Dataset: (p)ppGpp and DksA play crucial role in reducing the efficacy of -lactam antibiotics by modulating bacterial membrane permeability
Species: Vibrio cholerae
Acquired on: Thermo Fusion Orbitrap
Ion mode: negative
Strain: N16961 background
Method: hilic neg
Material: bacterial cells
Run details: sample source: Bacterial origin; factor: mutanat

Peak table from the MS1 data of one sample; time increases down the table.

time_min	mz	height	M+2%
4.87	542.515	1.2e4	-
4.87	149.045	1.2e4	-
4.87	414.088	9.5e3	-
4.87	632.422	9.2e3	-
4.87	990.106	7.6e3	-
4.87	388.658	7.2e3	-
4.87	628.428	7.2e3	-
4.87	676.404	6.3e3	-
4.87	579.812	6.1e3	-
4.87	283.082	5.7e3	-
4.87	450.612	5.5e3	-
4.87	598.478	5.5e3	-
4.87	615.789	5.2e3	-
4.87	489.906	4.9e3	-
4.87	691.719	4.3e3	-
4.87	617.786	4.3e3	-
4.90	366.046	1.7e4	-
4.90	505.880	1.1e4	-
4.90	431.947	7.1e3	-
4.90	158.127	6.3e3	-
4.90	169.877	6.2e3	-
4.93	372.864	8.6e3	-
4.93	298.932	7.6e3	-
4.93	257.240	4.9e3	-
4.93	207.028	4.8e3	-
4.93	382.139	4.6e3	-
4.93	151.061	4.4e3	-
4.95	296.934	1.8e4	-
4.95	208.935	1.1e4	-
4.95	258.978	7.7e3	-
4.95	416.847	5.8e3	-
4.98	223.001	2.6e4	-
4.98	370.867	1.1e4	-
4.98	280.960	7.4e3	-
4.98	346.807	5.3e3	-
4.98	284.895	5.0e3	-
5.01	339.200	2.0e4	-
5.01	745.503	1.4e4	-
5.01	204.034	1.2e4	-
5.01	238.065	1.0e4	-
5.01	674.407	7.8e3	-
5.01	444.800	5.3e3	-
5.01	418.326	4.7e3	-
5.04	145.050	3.3e4	-
5.04	310.994	8.6e3	-
5.04	717.472	7.9e3	-
5.04	172.958	7.6e3	-
5.04	302.867	5.4e3	-
5.04	218.960	5.2e3	-
5.04	660.461	4.4e3	-
5.04	676.434	4.4e3	-
5.07	140.986	1.0e4	-
5.07	388.664	8.1e3	-
5.07	224.166	8.0e3	-
5.07	178.943	6.7e3	-
5.07	386.666	6.6e3	-
5.07	448.620	5.7e3	-
5.07	748.340	4.6e3	-
5.10	232.976	2.4e4	-
5.10	112.897	1.5e4	-
5.10	314.731	1.4e4	-
5.10	612.454	7.6e3	-
5.10	188.972	7.6e3	-
5.10	446.622	7.1e3	-
5.10	678.431	5.9e3	-
5.10	272.874	5.4e3	-
5.10	396.734	4.6e3	-
5.10	764.314	4.4e3	-
5.10	200.174	4.3e3	-
5.13	150.042	1.6e4	-
5.13	143.915	1.2e4	-
5.13	299.011	1.0e4	-
5.13	390.661	6.1e3	-
5.13	226.937	6.0e3	-
5.13	128.004	5.0e3	-
5.13	600.474	5.0e3	-
5.13	702.360	4.5e3	-
5.13	157.052	4.5e3	-
5.16	155.866	4.3e4	-
5.16	245.043	4.3e4	-
5.16	220.971	4.0e4	-
5.16	164.839	3.6e4	-
5.16	406.630	2.7e4	-
5.16	135.895	2.4e4	-
5.16	146.046	2.3e4	-
5.16	390.655	1.7e4	-
5.16	96.922	1.5e4	-
5.16	127.040	1.5e4	-
5.16	688.384	1.4e4	-
5.16	166.835	1.4e4	-
5.16	261.893	1.2e4	-
5.16	219.845	1.1e4	-
5.16	486.554	9.1e3	-
5.16	179.842	8.1e3	-
5.16	509.663	7.7e3	-
5.16	157.863	7.6e3	-
5.16	166.833	7.6e3	-
5.16	526.542	7.6e3	-
5.16	986.111	7.3e3	-
5.16	202.960	7.3e3	-
5.16	974.132	6.3e3	-
5.16	374.681	5.8e3	-
5.16	634.420	5.8e3	-
5.16	156.866	5.6e3	-
5.16	524.545	5.5e3	-
5.16	522.550	5.2e3	-
5.16	170.024	4.8e3	-
5.16	356.742	4.7e3	-
5.16	144.870	4.6e3	-
5.16	169.087	4.3e3	-
5.19	187.010	1.3e4	-
5.19	160.844	1.2e4	-
5.19	227.033	1.0e4	-
5.19	209.067	7.8e3	-
5.19	232.005	4.4e3	-
5.22	158.847	1.2e4	-
5.22	217.119	1.1e4	-
5.22	672.411	7.5e3	-
5.22	206.002	6.8e3	-
5.22	219.855	6.1e3	-
5.22	132.900	5.8e3	-
5.22	470.580	5.2e3	-
5.22	376.679	5.0e3	-
5.22	125.929	4.8e3	-
5.22	152.937	4.7e3	-
5.25	91.004	2.1e4	-
5.25	190.933	2.1e4	-
5.25	277.842	1.6e4	-
5.25	247.040	1.4e4	-
5.25	198.965	1.3e4	-
5.25	174.959	1.2e4	-
5.25	150.980	1.0e4	-
5.25	376.755	8.4e3	-
5.25	221.976	8.1e3	-
5.25	372.690	7.9e3	-
5.25	226.892	7.3e3	-
5.25	136.863	6.3e3	-
5.25	154.869	5.9e3	-
5.25	215.955	5.5e3	-
5.25	338.799	5.3e3	-
5.25	358.784	5.1e3	-
5.25	670.414	4.8e3	-
5.28	231.015	3.6e4	-
5.28	172.962	3.5e4	-
5.28	131.035	1.9e4	-
5.28	275.845	1.7e4	-
5.28	212.981	1.4e4	-
5.28	262.869	1.3e4	-
5.28	300.825	1.0e4	-
5.28	197.007	9.8e3	-
5.28	264.866	9.5e3	-
5.28	253.093	8.3e3	-
5.28	302.822	7.1e3	-
5.28	284.851	6.0e3	-
5.28	374.757	5.9e3	-
5.28	93.009	5.6e3	-
5.28	177.845	5.6e3	-
5.31	99.009	3.1e4	-
5.31	218.067	2.0e4	-
5.31	190.952	1.7e4	-
5.31	297.083	7.7e3	-
5.31	378.770	6.9e3	-
5.31	528.633	6.2e3	-
5.31	436.729	6.0e3	-
5.31	99.045	4.3e3	-
5.34	228.908	1.3e4	-
5.34	302.841	1.1e4	-
5.34	358.199	1.1e4	-
5.34	295.067	9.8e3	-
5.34	960.525	8.3e3	-
5.34	376.773	7.4e3	-
5.34	169.877	7.2e3	-
5.34	257.240	6.0e3	-
5.34	185.082	5.7e3	-
5.34	526.636	5.3e3	-
5.34	110.025	5.2e3	-
5.34	153.030	5.2e3	-
5.34	238.937	4.9e3	-
5.34	277.861	4.8e3	-
5.34	270.216	4.5e3	-
5.37	276.989	8.8e3	-
5.37	178.843	6.3e3	-
5.40	924.487	3.3e4	-
5.40	977.497	9.2e3	-
5.40	888.969	5.5e3	-
5.43	237.092	3.0e4	-
5.43	159.077	2.8e4	-
5.43	205.083	2.0e4	-
5.43	513.666	1.4e4	-
5.43	514.673	1.4e4	-
5.43	477.173	1.1e4	-
5.43	856.979	1.0e4	-
5.43	169.877	8.7e3	-
5.43	282.809	8.6e3	-
5.43	202.026	7.0e3	-
5.43	316.882	6.6e3	-
5.43	298.911	5.1e3	-
5.46	146.082	3.2e4	-
5.46	499.650	3.1e4	-
5.46	500.658	2.5e4	-
5.46	923.000	1.5e4	-
5.46	193.816	1.4e4	-
5.46	214.049	1.3e4	-
5.46	168.914	8.6e3	-
5.46	170.911	7.5e3	-
5.46	221.852	5.8e3	-
5.46	296.135	5.8e3	-
5.46	264.838	4.8e3	-
5.49	98.967	3.0e4	-
5.49	201.802	2.8e4	-
5.49	113.024	2.6e4	-
5.49	242.052	2.6e4	-
5.49	239.077	2.0e4	-
5.49	203.056	1.5e4	-
5.49	225.062	1.3e4	-
5.49	253.999	1.2e4	-
5.49	522.671	1.1e4	-
5.49	190.004	9.8e3	-
5.49	359.120	6.9e3	-
5.49	222.827	6.8e3	-
5.49	200.033	6.7e3	-
5.49	220.996	6.4e3	-
5.49	680.428	5.7e3	-
5.49	370.692	5.0e3	-
5.49	356.742	4.9e3	-
5.49	992.550	4.9e3	-
5.49	337.055	4.7e3	-
5.49	354.878	4.4e3	-
5.52	508.655	3.8e4	-
5.52	161.045	3.3e4	-
5.52	143.035	2.3e4	-
5.52	977.999	1.4e4	-
5.52	312.734	9.7e3	-
5.52	261.979	8.6e3	-
5.52	306.853	7.0e3	-
5.52	412.708	6.9e3	-
5.52	924.003	6.8e3	-
5.52	134.028	6.7e3	-
5.52	394.737	5.2e3	-
5.52	230.923	5.2e3	-
5.55	966.516	1.2e4	-
5.55	304.856	1.0e4	-
5.55	280.812	8.4e3	-
5.55	203.023	7.5e3	-
5.55	278.044	6.9e3	-
5.55	889.471	5.7e3	-
5.55	224.978	5.2e3	-
5.55	462.597	5.0e3	-
5.55	170.046	5.0e3	-
5.55	151.061	4.3e3	-
5.58	188.056	3.2e4	-
5.58	344.183	1.8e4	-
5.58	195.051	1.3e4	-
5.58	314.885	7.5e3	-
5.58	163.040	7.3e3	-
5.58	258.918	6.9e3	-
5.58	213.150	6.6e3	-
5.58	154.999	6.3e3	-
5.58	112.023	5.5e3	-
5.58	127.015	5.1e3	-
5.58	113.061	5.0e3	-
5.61	236.971	1.3e4	-
5.61	99.009	1.1e4	-
5.61	212.033	9.8e3	-
5.61	473.218	8.4e3	-
5.61	256.156	7.4e3	-
5.61	390.661	6.2e3	-
5.61	128.004	6.2e3	-
5.61	124.001	4.5e3	-
5.64	144.973	2.6e4	-
5.64	240.952	9.2e3	-
5.64	352.065	7.7e3	-
5.64	374.687	6.4e3	-
5.64	352.945	5.5e3	-
5.64	300.965	5.3e3	-
5.64	285.929	5.0e3	-
5.64	552.613	4.5e3	-
5.67	234.976	3.0e4	-
5.67	378.228	2.4e4	-
5.67	256.903	1.5e4	-
5.67	227.937	1.1e4	-
5.67	182.970	9.9e3	-
5.67	244.083	9.4e3	-
5.67	169.877	8.9e3	-
5.67	314.980	8.0e3	-
5.67	332.833	6.4e3	-
5.67	178.841	6.3e3	-
5.67	405.247	6.1e3	-
5.67	454.636	5.2e3	-
5.67	456.633	5.1e3	-
5.67	228.929	4.7e3	-
5.67	576.657	4.3e3	-
5.70	262.846	9.0e3	-
5.70	420.779	5.9e3	-
5.70	272.874	5.8e3	-
5.70	472.607	5.7e3	-
5.70	143.991	5.7e3	-
5.70	180.088	5.2e3	-
5.70	436.752	4.9e3	-
5.70	304.773	4.8e3	-
5.70	340.773	4.7e3	-
5.73	192.959	2.1e4	-
5.73	298.757	1.1e4	-
5.73	194.956	7.3e3	-
5.73	173.082	6.2e3	-
5.73	300.754	6.1e3	-
5.73	414.705	5.7e3	-
5.73	134.944	5.2e3	-
5.73	280.888	5.1e3	-
5.73	404.747	5.0e3	-
5.73	320.833	4.9e3	-
5.73	121.039	4.8e3	-
5.73	100.004	4.6e3	-
5.73	169.087	4.6e3	-
5.73	394.765	4.3e3	-
5.76	185.046	2.0e4	-
5.76	118.969	1.9e4	-
5.76	191.067	1.7e4	-
5.76	141.056	1.6e4	-
5.76	97.066	1.3e4	-
5.76	368.966	1.3e4	-
5.76	295.034	1.3e4	-
5.76	336.778	8.3e3	-
5.76	338.929	7.7e3	-
5.76	306.770	7.2e3	-
5.76	344.849	7.0e3	-
5.76	328.901	6.7e3	-
5.76	470.609	6.0e3	-
5.76	320.804	5.2e3	-
5.76	442.826	5.0e3	-
5.76	324.742	4.8e3	-
5.76	123.009	4.7e3	-
5.79	134.943	2.9e4	-
5.79	261.055	2.4e4	-
5.79	165.041	1.7e4	-
5.79	134.926	1.0e4	-
5.79	322.744	9.6e3	-
5.79	244.903	9.4e3	-
5.79	131.071	9.0e3	-
5.79	145.087	8.3e3	-
5.79	380.225	8.2e3	-
5.79	318.835	7.5e3	-
5.79	352.862	7.0e3	-
5.79	150.948	6.8e3	-
5.79	151.040	6.5e3	-
5.79	162.940	6.3e3	-
5.79	370.851	5.5e3	-
5.79	246.872	5.5e3	-
5.79	310.994	5.5e3	-
5.79	173.118	5.0e3	-
5.79	172.958	4.9e3	-
5.79	410.711	4.8e3	-
5.79	275.054	4.4e3	-
5.82	115.040	3.6e4	-
5.82	192.088	2.1e4	-
5.82	238.801	1.0e4	-
5.82	254.885	8.5e3	-
5.82	420.721	7.8e3	-
5.82	316.152	7.6e3	-
5.82	296.760	7.3e3	-
5.82	218.067	7.2e3	-
5.82	417.572	6.9e3	-
5.82	118.952	5.8e3	-
5.82	171.066	5.5e3	-
5.82	396.734	5.5e3	-
5.82	379.231	5.4e3	-
5.82	206.947	5.4e3	-
5.82	444.766	5.3e3	-
5.82	494.654	4.6e3	-
5.82	378.865	4.5e3	-
5.85	354.994	3.2e4	-
5.85	784.150	2.3e4	-
5.85	356.993	1.8e4	-
5.85	270.859	1.5e4	-
5.85	131.035	1.5e4	-
5.85	294.903	1.5e4	-
5.85	390.953	1.2e4	-
5.85	286.890	9.9e3	-
5.85	439.585	8.9e3	-
5.85	316.728	8.3e3	-
5.85	224.824	7.0e3	-
5.85	396.677	6.9e3	-
5.85	230.840	6.3e3	-
5.85	136.863	6.2e3	-
5.85	272.856	6.1e3	-
5.85	384.867	5.8e3	-
5.85	346.846	5.1e3	-
5.85	426.794	5.1e3	-
5.85	223.020	4.4e3	-
5.88	205.083	2.2e4	-
5.88	215.937	1.4e4	-
5.88	117.056	8.0e3	-
5.88	278.929	7.3e3	-
5.90	159.077	3.6e4	-
5.90	132.868	3.4e4	-
5.90	404.058	3.2e4	-
5.90	188.056	1.7e4	-
5.90	808.119	1.1e4	-
5.90	103.040	7.5e3	-
5.90	130.051	7.0e3	-
